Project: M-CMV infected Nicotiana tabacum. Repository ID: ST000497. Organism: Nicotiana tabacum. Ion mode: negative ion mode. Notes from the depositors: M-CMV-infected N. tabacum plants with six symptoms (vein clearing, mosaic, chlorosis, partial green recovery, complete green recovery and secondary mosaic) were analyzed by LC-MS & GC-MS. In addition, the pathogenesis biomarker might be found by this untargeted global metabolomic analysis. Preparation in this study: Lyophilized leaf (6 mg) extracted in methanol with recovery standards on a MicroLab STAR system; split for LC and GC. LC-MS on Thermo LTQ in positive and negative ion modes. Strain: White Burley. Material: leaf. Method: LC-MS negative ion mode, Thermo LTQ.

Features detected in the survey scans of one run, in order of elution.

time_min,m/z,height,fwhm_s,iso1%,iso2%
0.69,314.2,2.8e3,2,-,-
0.69,390.1,2.8e3,4,-,-
0.69,464.0,2.4e3,6,-,-
0.69,593.0,2.2e3,5,-,-
0.69,641.2,2.0e3,5,-,-
0.69,847.6,1.9e3,4,-,-
0.69,403.0,5.6e3,3,-,-
0.69,353.2,5.1e3,3,-,-
0.69,476.1,5.1e3,2,-,-
0.69,382.1,4.2e3,4,-,-
0.69,498.2,3.9e3,3,-,-
0.69,116.2,3.9e3,4,-,-
0.69,386.9,3.8e3,3,-,-
0.69,653.3,3.8e3,4,-,-
0.69,214.2,3.6e3,8,-,-
0.69,522.3,3.2e3,5,-,-
0.69,457.0,3.2e3,4,-,-
0.69,646.1,3.1e3,4,-,-
0.69,590.3,3.0e3,3,-,-
0.69,575.1,2.9e3,3,-,-
0.69,427.1,2.6e3,5,-,-
0.69,662.0,2.4e3,4,-,-
0.69,691.0,1.9e3,5,-,-
0.70,428.4,3.9e3,3,-,-
0.70,569.0,3.2e3,4,-,-
0.70,442.0,3.2e3,4,-,-
0.70,351.0,3.1e3,5,-,-
0.70,578.3,3.0e3,3,-,-
0.70,444.0,3.0e3,4,-,-
0.70,786.9,2.7e3,3,-,-
0.70,312.1,2.7e3,4,-,-
0.70,592.1,2.6e3,2,-,-
0.70,170.1,2.6e3,5,-,-
0.70,576.1,2.5e3,4,-,-
0.70,204.0,2.1e3,3,-,-
0.70,734.3,2.0e3,4,-,-
0.70,441.0,2.0e3,6,-,-
0.70,605.3,2.0e3,5,-,-
0.70,730.9,2.0e3,4,-,-
0.70,420.1,2.0e3,5,-,-
0.70,680.5,1.9e3,3,-,-
0.71,316.7,5.4e3,2,-,-
0.71,304.0,4.1e3,3,-,-
0.71,150.1,3.3e3,11,-,-
0.71,591.0,3.0e3,4,-,-
0.71,573.1,2.5e3,4,-,-
0.71,482.1,2.4e3,5,-,-
0.71,562.1,2.3e3,6,-,-
0.71,519.1,2.0e3,4,-,-
0.71,328.1,1.7e3,7,-,-
0.71,565.2,1.7e3,3,-,-
0.71,368.1,5.8e3,4,-,-
0.71,337.0,5.4e3,3,-,-
0.71,244.3,4.8e3,7,-,-
0.71,321.0,4.4e3,4,-,-
0.71,338.7,3.3e3,4,-,-
0.71,200.3,2.7e3,7,-,-
0.71,585.6,2.4e3,2,-,-
0.71,755.9,2.4e3,5,-,-
0.71,481.0,2.2e3,4,-,-
0.71,746.6,2.2e3,3,-,-
0.71,627.2,1.6e3,5,-,-
0.71,660.0,1.6e3,4,-,-
0.71,752.8,1.6e3,4,-,-
0.72,323.1,5.1e3,11,-,-
0.72,256.3,4.5e3,10,-,-
0.72,339.1,4.0e3,3,-,-
0.72,478.4,3.9e3,3,-,-
0.72,485.5,3.1e3,3,-,-
0.72,294.9,2.8e3,7,-,-
0.72,484.1,2.7e3,3,-,-
0.72,423.9,2.5e3,4,-,-
0.72,439.1,2.3e3,7,-,-
0.72,340.0,2.3e3,3,-,-
0.72,491.0,2.2e3,5,-,-
0.72,576.8,2.0e3,2,-,-
0.72,720.9,1.9e3,3,-,-
0.72,399.8,1.8e3,2,-,-
0.72,467.2,1.8e3,3,-,-
0.72,430.9,1.8e3,5,-,-
0.72,600.1,1.5e3,4,-,-
0.73,393.1,5.5e3,4,-,-
0.73,297.0,3.3e3,6,-,-
0.73,80.3,2.5e3,9,-,-
0.73,252.1,2.4e3,4,-,-
0.73,422.0,2.3e3,6,-,-
0.73,561.0,2.2e3,4,-,-
0.73,679.0,1.8e3,3,-,-
0.73,593.9,1.4e3,3,-,-
0.73,738.9,1.3e3,5,-,-
0.73,198.0,1.2e3,5,-,-
0.74,344.8,4.7e3,4,-,-
0.74,190.1,3.6e3,2,-,-
0.74,270.9,3.5e3,2,-,-
0.74,430.0,3.1e3,3,-,-
0.74,290.1,2.9e3,4,-,-
0.74,289.0,2.5e3,7,-,-
0.74,359.8,2.1e3,8,-,-
0.74,652.4,1.9e3,3,-,-
0.74,460.3,1.8e3,3,-,-
0.74,521.0,1.8e3,4,-,-
0.74,741.9,1.0e3,4,-,-
0.75,360.9,5.5e3,12,-,-
0.75,177.0,5.2e3,12,-,-
0.75,300.2,4.2e3,6,-,-
0.75,482.9,3.4e3,4,-,-
0.75,316.1,2.8e3,5,-,-
0.75,461.1,2.7e3,6,-,-
0.75,438.0,2.7e3,4,-,-
0.75,172.1,2.7e3,6,-,-
0.75,445.9,2.2e3,4,-,-
0.75,352.2,1.9e3,6,-,-
0.75,599.0,1.9e3,2,-,-
0.75,396.1,1.4e3,4,-,-
0.75,456.1,1.3e3,4,-,-
0.75,668.7,1.1e3,4,-,-
0.75,437.0,5.6e3,4,-,-
0.75,537.0,2.2e3,5,-,-
0.75,607.7,1.4e3,4,-,-
0.75,638.8,1.2e3,4,-,-
0.76,248.4,3.6e3,2,-,-
0.76,292.9,2.1e3,8,-,-
0.76,434.7,1.6e3,4,-,-
0.76,280.0,1.6e3,4,-,-
0.76,296.1,1.4e3,5,-,-
0.76,631.2,1.3e3,3,-,-
0.76,654.7,1.2e3,5,-,-
0.76,443.2,1.1e3,3,-,-
0.76,699.0,8.5e2,2,-,-
0.76,758.4,6.7e2,4,-,-
0.77,440.1,1.6e3,6,-,-
0.77,462.0,1.2e3,3,-,-
0.77,706.2,1.2e3,5,-,-
0.77,444.3,1.2e3,5,-,-
0.78,383.9,2.7e3,4,-,-
0.78,278.1,2.7e3,5,-,-
0.78,328.9,1.6e3,4,-,-
0.78,498.3,1.0e3,3,-,-
0.78,349.2,9.3e2,4,-,-
0.78,577.7,8.2e2,3,-,-
0.79,302.2,4.6e3,2,-,-
0.79,571.1,1.2e3,4,-,-
0.79,402.0,1.2e3,2,-,-
0.79,827.2,7.6e2,3,-,-
0.80,204.1,4.4e3,2,-,-
0.80,276.5,2.0e3,3,-,-
0.80,206.2,1.1e3,9,-,-
0.80,457.8,1.1e3,2,-,-
0.80,468.4,8.9e2,4,-,-
0.81,310.4,1.5e3,12,-,-
0.82,412.8,8.8e2,5,-,-
0.82,404.1,4.7e3,2,22,-
0.82,113.1,4.1e3,5,-,-
0.82,478.7,2.1e3,3,-,-
0.82,139.0,1.9e3,39,-,-
0.82,683.3,8.6e2,1,-,-
0.82,489.2,7.0e2,3,-,-
0.83,440.9,2.8e3,2,-,-
0.83,496.3,1.1e3,5,-,-
0.83,517.0,8.5e2,3,-,-
0.83,588.7,7.4e2,3,-,-
0.83,485.0,7.0e2,1,-,-
0.83,377.1,6.9e2,4,-,-
0.83,237.9,6.8e2,10,-,-
0.84,252.3,2.0e3,8,-,-
0.84,282.5,1.1e3,7,-,-
0.84,503.0,9.2e2,2,-,-
0.85,130.1,2.9e3,4,-,-
0.85,315.8,7.9e2,5,-,-
0.87,360.4,9.2e2,4,-,-
0.87,307.0,8.8e2,3,-,-
0.88,274.2,6.5e2,6,-,-
0.90,388.1,1.4e3,2,-,-
0.91,222.0,4.1e3,7,-,-
0.91,192.9,4.4e3,23,-,-
0.91,264.8,3.6e3,2,-,-
0.91,409.0,8.7e2,3,-,-
0.93,215.0,3.1e3,2,-,-
0.95,234.1,1.1e3,2,-,-
0.95,236.1,2.0e3,6,-,-
0.95,309.0,1.3e3,2,-,-
0.95,550.1,8.8e2,4,-,-
0.96,297.1,1.7e3,2,-,-
0.98,536.3,8.6e2,3,-,-
1.00,278.2,1.6e3,4,-,-
1.00,322.9,7.3e2,4,-,-
1.01,327.1,2.5e3,2,17,-
1.01,277.1,1.2e3,5,-,-
1.02,503.2,8.8e2,2,-,-
1.03,243.0,3.9e3,2,-,-
1.04,305.0,2.4e3,2,20,-
1.04,319.8,1.3e3,4,-,-
1.05,252.4,1.5e3,3,-,-
1.05,342.2,1.3e3,4,-,-
1.05,370.7,6.8e2,4,-,-
1.05,253.1,2.6e3,3,-,-
1.05,694.5,6.5e2,5,-,-
1.05,285.2,6.4e2,5,-,-
1.06,270.2,1.0e3,4,-,-
1.06,368.7,8.3e2,3,-,-
1.07,302.9,4.5e3,2,-,-
1.07,402.6,4.0e3,4,-,-
1.07,359.1,3.6e3,2,22,21
1.07,493.4,2.8e3,3,14,22
1.07,477.3,2.3e3,2,-,-
1.07,249.0,2.0e3,3,-,-
1.07,235.0,2.0e3,2,-,-
1.07,417.1,2.0e3,2,29,28
1.07,196.3,1.8e3,2,-,-
1.07,551.2,1.4e3,2,42,-
1.07,326.5,1.4e3,2,28,-
1.07,402.1,1.4e3,2,-,-
1.07,271.1,1.3e3,4,-,-
1.07,212.0,1.2e3,4,-,-
1.07,685.3,1.1e3,3,-,-
1.07,756.3,1.1e3,2,-,-
1.07,331.0,9.7e2,2,-,-
1.07,358.1,8.8e2,4,-,-
1.07,459.2,8.4e2,2,-,-
1.07,338.3,8.2e2,3,-,-
1.07,325.1,7.0e2,3,-,-
1.07,291.0,6.7e2,3,-,-
1.07,553.2,6.6e2,3,-,-
1.08,221.9,2.0e3,2,-,-
1.08,312.0,1.5e3,4,-,-
1.08,251.0,1.4e3,4,-,-
1.08,218.1,1.4e3,2,-,-
1.08,401.1,1.3e3,4,-,-
1.08,268.2,1.0e3,3,-,-
1.08,418.1,9.4e2,3,-,-
1.08,567.2,8.4e2,3,-,-
1.08,340.1,8.3e2,2,-,-
1.08,404.3,7.0e2,6,-,-
1.09,202.1,3.1e3,2,-,-
1.09,244.9,3.1e3,2,-,-
1.09,206.1,1.6e3,3,-,-
1.09,308.1,1.3e3,2,-,-
1.09,405.1,1.1e3,3,-,-
1.12,279.1,4.4e3,2,22,-
1.12,246.1,7.3e2,5,-,-
1.13,246.8,2.3e3,2,-,-
1.13,503.2,2.9e3,2,29,-
1.13,439.1,6.9e2,2,-,-
1.14,217.0,3.4e3,2,-,-
1.15,236.1,1.8e3,8,-,-
1.15,259.1,1.1e3,6,-,-
1.16,267.1,2.8e3,3,-,-
1.16,297.0,1.5e3,2,-,-
1.17,312.9,3.1e3,3,22,-
1.17,330.1,2.7e3,3,34,-
1.17,405.1,2.4e3,2,-,-
1.17,156.1,1.1e3,2,-,-
1.17,257.1,9.0e2,4,-,-
1.17,460.2,7.5e2,3,44,-
1.17,234.3,7.1e2,2,-,-
1.17,404.1,6.6e2,2,-,-
1.18,203.0,5.5e3,2,18,-
1.18,172.1,2.5e3,2,-,-
1.18,188.1,2.4e3,2,-,-
1.18,317.3,1.8e3,3,-,-
1.18,216.1,1.7e3,2,-,-
1.18,437.1,1.3e3,2,26,-
1.18,365.0,1.2e3,2,-,-
1.18,313.1,1.2e3,5,-,-
1.18,258.1,1.1e3,2,-,-
1.18,295.1,9.8e2,3,-,-
1.18,274.1,8.5e2,3,-,-
1.18,346.2,6.8e2,3,-,-
1.18,445.2,6.4e2,7,-,-
1.18,281.0,3.5e3,2,-,-
1.18,278.4,1.9e3,3,-,-
1.18,358.1,7.8e2,2,-,-
1.19,225.9,4.8e3,2,-,-
1.19,229.8,2.3e3,2,-,-
1.19,240.0,6.9e2,3,-,-
1.20,387.2,7.6e2,2,-,-
1.21,470.3,9.9e2,2,-,-
1.21,250.0,9.5e2,5,-,-
1.21,182.0,1.8e3,6,-,-
1.21,326.9,9.1e2,2,-,-
1.22,278.8,1.8e3,4,-,-
1.23,237.9,1.1e3,5,-,-
1.23,443.0,1.0e3,2,-,-
1.23,467.2,7.7e2,3,-,-
1.24,341.9,8.3e2,2,-,-
1.24,383.2,8.0e2,4,-,-
1.25,264.1,7.2e2,3,-,-
1.26,396.7,1.4e3,2,-,-
1.26,380.2,1.2e3,3,-,-
1.26,282.1,1.2e3,5,-,-
1.26,341.1,8.2e2,4,-,-
1.26,296.1,7.5e2,11,-,-
1.27,503.1,1.7e3,3,27,-
1.27,373.2,1.0e3,3,-,-
1.27,349.1,7.5e2,2,-,-
1.28,458.9,3.3e3,2,33,-
1.29,297.1,3.6e3,2,15,-
1.29,173.0,3.0e3,3,-,-
1.29,216.8,2.9e3,2,-,-
1.29,309.1,1.2e3,2,-,-
1.29,216.2,6.9e2,5,-,-
1.30,208.1,5.9e3,2,-,-
1.30,267.1,1.1e3,3,-,-
1.30,402.8,8.7e2,4,-,-
1.30,350.2,7.6e2,2,-,-
1.30,467.3,6.5e2,1,-,-
1.31,170.1,3.3e3,3,-,-
1.31,232.1,9.3e2,3,-,-
1.31,462.2,8.2e2,3,39,22
1.32,344.4,7.9e2,3,-,-
1.32,260.2,7.2e2,4,-,-
1.32,353.3,6.5e2,4,-,-
1.33,188.0,2.4e3,3,-,-
1.33,611.1,7.4e2,4,-,-
1.34,361.2,4.3e3,1,22,-
1.34,500.3,4.1e3,1,22,11
1.34,142.1,3.0e3,2,-,-
1.34,222.0,2.3e3,4,-,-
1.34,82.3,8.8e2,6,-,-
1.34,176.0,8.0e2,5,-,-
1.34,314.2,7.1e2,9,-,-
1.35,311.2,1.8e3,2,25,-
1.35,360.6,8.5e2,4,-,-
1.35,373.3,8.1e2,2,-,-
1.35,470.2,1.2e3,2,50,-
1.35,385.0,9.7e2,2,-,-
1.35,458.3,7.0e2,2,-,-
1.36,286.8,1.6e3,5,-,-
1.36,200.2,1.2e3,2,-,-
1.36,234.2,1.1e3,2,-,-
1.36,303.2,8.2e2,4,-,-
1.36,433.3,7.9e2,2,-,-
1.36,356.9,6.6e2,1,-,-
1.37,509.2,2.8e3,2,38,25
1.37,327.0,2.4e3,2,22,-
1.37,299.1,1.9e3,2,-,-
1.37,260.9,1.5e3,2,-,-
1.37,276.1,1.3e3,1,-,-
1.37,313.1,9.3e2,2,-,-
1.37,547.4,7.2e2,1,-,-
1.37,697.3,6.4e2,2,-,-
1.38,399.2,5.2e3,2,31,18
1.38,304.2,4.3e3,2,-,-
1.38,415.2,1.8e3,2,22,-
1.38,250.9,1.7e3,4,-,-
1.38,522.3,1.5e3,2,-,-
1.38,659.3,1.3e3,1,-,-
1.38,297.2,1.2e3,2,-,-
1.38,405.0,8.9e2,2,-,-
1.38,333.0,6.4e2,2,-,-
1.38,267.0,2.8e3,3,18,-
1.38,374.1,2.2e3,2,21,-
1.38,286.1,2.1e3,3,-,-
1.38,194.0,2.1e3,5,-,-
1.38,265.1,1.4e3,4,-,-
1.38,206.3,1.2e3,5,-,-
1.39,194.9,4.5e3,3,-,-
1.39,192.1,3.0e3,5,-,-
1.39,205.0,2.6e3,3,-,-
1.39,250.4,2.4e3,5,-,-
1.39,419.2,8.4e2,3,37,-
1.40,344.0,4.5e3,2,27,-
1.40,188.1,2.1e3,3,-,-
1.40,175.9,1.5e3,3,-,-
1.40,249.1,1.5e3,3,-,-
1.40,202.1,1.4e3,2,-,-
1.40,291.5,1.1e3,2,-,-
1.40,203.0,7.3e2,10,-,-
1.41,190.2,1.8e3,6,-,-
1.41,82.5,1.1e3,2,-,-
1.41,226.2,9.2e2,13,-,-
1.41,247.1,7.0e2,4,-,-
1.41,727.2,1.0e3,2,-,-
1.42,192.8,4.4e3,37,-,-
1.42,323.1,2.4e3,2,-,-
1.42,324.5,8.0e2,3,-,-
1.42,359.2,7.4e2,2,-,-
1.42,325.1,7.1e2,3,-,-
1.43,281.1,5.1e3,2,14,-
1.43,437.1,2.4e3,2,40,-
1.43,315.1,1.8e3,2,-,-
1.43,300.1,1.0e3,2,-,-
1.43,439.1,1.0e3,2,-,-
1.44,336.7,7.0e2,2,-,-
1.45,421.1,4.5e3,2,22,12
1.45,293.1,2.7e3,3,-,-
1.45,210.1,2.0e3,2,-,-
1.45,140.0,1.7e3,3,-,-
1.45,382.2,1.7e3,2,-,-
1.45,233.1,1.2e3,3,-,-
1.45,285.2,4.3e3,2,-,-
1.45,297.1,2.1e3,4,-,-
1.45,665.1,1.4e3,2,38,27
1.45,386.1,9.6e2,3,-,-
1.45,384.1,7.5e2,3,-,-
1.46,240.1,1.9e3,2,-,-
1.46,305.1,1.4e3,3,-,-
1.46,343.2,1.3e3,1,-,-
1.46,271.2,9.5e2,2,-,-
1.46,387.0,7.1e2,3,-,-
